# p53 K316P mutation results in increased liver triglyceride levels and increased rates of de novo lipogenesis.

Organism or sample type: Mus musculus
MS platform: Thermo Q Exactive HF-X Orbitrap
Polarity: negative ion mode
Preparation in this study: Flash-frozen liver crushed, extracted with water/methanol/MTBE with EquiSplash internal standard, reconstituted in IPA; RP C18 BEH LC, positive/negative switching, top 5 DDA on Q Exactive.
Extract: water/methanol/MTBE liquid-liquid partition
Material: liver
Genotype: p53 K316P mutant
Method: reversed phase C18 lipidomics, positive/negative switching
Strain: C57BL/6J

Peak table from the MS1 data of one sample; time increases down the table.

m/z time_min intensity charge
1228.8312 0.20 1.0e5 -
683.0458 0.20 9.6e4 -
863.5437 0.21 4.1e5 -
862.5433 0.21 1.2e5 -
381.2321 0.21 1.0e5 -
391.0009 0.23 7.3e4 -
1185.8338 0.28 1.4e5 -
862.5254 0.30 1.3e5 -
232.7640 0.31 7.6e4 -
862.6085 0.38 4.6e5 -
862.5616 0.38 8.3e4 -
1202.8408 0.40 1.1e5 -
257.0288 0.40 9.4e4 -
648.0474 0.40 9.1e4 -
221.8424 0.40 6.5e4 -
863.5532 0.42 3.3e5 -
336.8591 0.42 1.2e5 -
770.0780 0.42 6.7e4 -
341.0037 0.44 7.8e4 -
340.2035 0.44 7.7e4 -
266.9868 0.44 7.6e4 -
669.0515 0.44 7.5e4 -
267.1440 0.48 7.4e4 -
863.6137 0.52 1.7e5 -
861.6155 0.52 1.2e5 -
1566.9664 0.53 1.0e5 -
579.0516 0.53 9.4e4 -
440.9993 0.55 8.8e4 -
332.9980 0.57 1.0e5 -
327.0057 0.57 8.9e4 -
331.0222 0.57 8.7e4 -
347.0122 0.57 5.8e4 -
302.2194 0.61 1.0e5 -
306.9996 0.62 1.1e5 -
358.9947 0.62 8.8e4 -
1198.8183 0.64 8.7e4 -
391.0011 0.66 8.1e4 -
257.0289 0.68 7.9e4 -
229.0724 0.68 6.8e4 -
218.7370 0.71 2.5e5 -
1216.8308 0.73 1.4e5 -
862.5258 0.73 9.7e4 -
415.0020 0.75 7.3e4 -
425.2589 0.77 8.3e4 -
497.0959 0.78 9.1e4 -
327.0055 0.78 8.3e4 -
525.0182 0.80 8.3e4 -
1265.9817 0.82 1.3e5 -
1765.9464 0.82 1.2e5 -
579.0522 0.86 1.1e5 -
254.9865 0.86 5.7e4 -
1800.1139 0.88 9.9e4 -
266.9870 0.90 9.7e4 -
461.0036 0.90 8.8e4 -
242.9864 0.90 7.5e4 -
481.0101 0.90 7.5e4 -
1185.8348 0.91 1.2e5 -
862.6231 0.93 3.8e5 -
683.0448 0.93 1.0e5 -
370.9945 0.93 8.4e4 -
206.9723 0.93 7.8e4 -
381.2320 0.95 7.3e4 -
442.0196 0.97 9.6e4 -
648.0458 0.97 9.1e4 -
861.6216 0.98 9.6e4 -
457.0102 0.98 7.5e4 -
391.0007 1.00 8.1e4 -
350.1258 1.02 5.8e4 -
497.0958 1.04 1.1e5 -
321.2107 1.06 9.4e4 -
581.0530 1.06 9.2e4 -
218.7324 1.08 2.2e5 -
606.0757 1.10 2.4e5 -
861.5992 1.10 1.0e5 -
530.1359 1.14 5.7e5 -
512.2695 1.14 5.5e5 -
862.5234 1.14 1.1e5 -
1228.8300 1.14 8.7e4 -
469.0107 1.14 6.8e4 -
243.0623 1.17 6.1e5 -
264.9346 1.17 2.8e5 -
335.0614 1.17 1.9e5 -
347.0600 1.19 6.3e5 1
601.3248 1.19 2.0e5 -
366.1095 1.22 3.7e5 -
200.1289 1.22 1.2e5 -
490.9955 1.22 7.7e4 -
269.0882 1.24 3.0e5 -
228.1605 1.24 2.5e5 -
214.1447 1.24 2.2e5 -
306.0769 1.24 1.1e5 -
307.0847 1.24 8.9e4 -
615.3077 1.24 8.7e4 -
242.1762 1.26 6.6e5 -
401.0641 1.26 2.9e5 -
329.0430 1.26 2.2e5 -
498.3446 1.26 1.6e5 -
1800.1200 1.26 1.4e5 -
349.2025 1.26 1.1e5 -
305.2239 1.26 9.7e4 -
